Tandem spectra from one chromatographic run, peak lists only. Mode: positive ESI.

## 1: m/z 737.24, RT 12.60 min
strong (>30%): 718.4424 719.2050
medium (5-30%): 393.3964 645.2220 646.9537 661.9944 675.2821 678.9704 693.0134 693.5691 700.2255 701.0147 714.6081 720.1041 727.5759 728.4368
weak (<5%): 373.3051 382.2375 511.2245 513.0643 528.1746 538.7504 548.3383 582.0943 589.2828 656.6421 683.2591 717.7355

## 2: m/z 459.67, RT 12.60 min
strong (>30%): 441.1382 442.1222
medium (5-30%): 250.0840 395.2368 397.1157 399.0693 413.0607 414.1310 415.1076 423.2044 424.1095 427.1346 431.2633
weak (<5%): 372.0557 380.1740 386.7363 387.9540 398.3308 400.0104 401.2746 409.2808 416.0244 418.0573 422.3610 424.8719 429.0760 443.1537 450.7369

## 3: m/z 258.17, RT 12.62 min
strong (>30%): 198.1306 213.0709 240.0899 241.0166
medium (5-30%): 123.1478 212.2077 214.0905 215.0084 216.1756 216.9650 230.0799
weak (<5%): 110.9196 145.9648 147.1490 173.9722 185.1007 187.1772 198.9784 200.9921 222.0443 224.2705 225.9796 226.9969 228.2486 229.0467 231.0445 239.2937 243.0839

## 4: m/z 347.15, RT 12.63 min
strong (>30%): 329.1006
medium (5-30%): 283.2540 285.2860 287.2600 293.1554 301.0381 302.0408 303.1032 311.2189 315.1800 328.2184 330.0957
weak (<5%): 215.1895 219.1452 227.0126 233.0675 241.0097 247.0911 259.0410 261.0909 265.2010 269.2755 272.0279 288.9261 300.0385 304.0811 305.2077 319.1212

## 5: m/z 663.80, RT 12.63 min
strong (>30%): 645.1167 646.1963
medium (5-30%): 485.5265 567.4917 583.2288 591.0025 599.1049 600.7159 617.0939 618.2929 619.3044 620.2739 626.0235 627.2263 628.1657 631.1331 633.2557 654.6315
weak (<5%): 335.2374 517.7985 536.1897 563.2039 576.1917 601.3955 602.2032 616.0157 637.3867 647.0271

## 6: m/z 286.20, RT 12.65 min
strong (>30%): 241.0370 268.0970 269.0879
medium (5-30%): 104.0190 226.0824 227.0512 240.0695 241.9995 243.0438 251.0916 254.1696 256.1326 258.2216
weak (<5%): 186.9363 196.2131 196.9964 212.1443 212.9284 215.1348 222.0452 227.9032 236.1399 244.1613 245.1314 250.0636 259.1751 271.0051 272.3272

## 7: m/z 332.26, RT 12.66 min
strong (>30%): 166.0698 314.1582
medium (5-30%): 138.0536 245.2909 276.2156 286.0482 286.9684 288.2040 295.9757 304.1900 315.1273
weak (<5%): 123.8689 125.1136 150.1149 152.0201 164.0229 171.0153 190.1830 192.1771 244.1661 258.9995 268.1801 269.0604 272.1558 273.1843 297.1589 304.9531

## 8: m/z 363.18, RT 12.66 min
strong (>30%): 345.0129
medium (5-30%): 303.2148 317.1533 327.0447 334.9684 346.1400
weak (<5%): 271.3036 283.1590 285.0786 298.9587 301.1547 302.0967 304.1120 318.2467 319.1118 331.0635 333.1632 344.2184 354.3105

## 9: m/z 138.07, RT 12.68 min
strong (>30%): 95.9628 96.9631 109.9720 120.0069
medium (5-30%): 94.9678 111.0126 120.9269 125.9217
weak (<5%): 67.9600 93.1148 123.1094

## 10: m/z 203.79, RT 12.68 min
strong (>30%): 186.0148
medium (5-30%): 125.9506 147.0294 157.1307 158.1227 159.1028 160.1505 161.0367 162.0387 167.9295 175.0847 176.0087 184.9497 187.0410
weak (<5%): 83.8847 133.1089 138.0837 142.1654 144.0568 172.1329 187.9991 188.8118

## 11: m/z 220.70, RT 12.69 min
strong (>30%): 202.0470 203.0716
medium (5-30%): 161.0202 165.0695 174.0574 175.0958 175.9735 176.9910 178.0409 179.1635 189.0590 191.9732 193.1312 204.2372
weak (<5%): 133.1521 137.0032 138.9690 148.9606 149.9802 152.0405 159.1459 161.9862 163.1456 164.0886 184.9710 188.1342 191.0705 206.0438

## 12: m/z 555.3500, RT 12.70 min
strong (>30%): 537.1356 538.2479 546.6277
medium (5-30%): 491.3268 494.2212 502.4904 511.3063 519.2059 520.1021 524.9758 547.3322
weak (<5%): 374.3740 409.2544 429.2763 433.7913 449.2262 452.3026 480.9220 493.1836 501.2589 509.0111 510.3116 512.2434 524.4180 533.4244 539.1957 540.2294 545.7063

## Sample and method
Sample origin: Spheciospongia vesparium
Acquired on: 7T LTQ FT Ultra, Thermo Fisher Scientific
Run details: treatment: inhalant reef water; setting: near-shore hard bottom reef; method: reverse phase LC, positive ESI, FT-ICR; material: seawater dissolved organic matter extract
Dataset: MetaboLights MTBLS281 - GNPS Sponge exhalent seawater contains a unique chemical profile of dissolved organic matter
Keywords: Coral reef sea water
Repository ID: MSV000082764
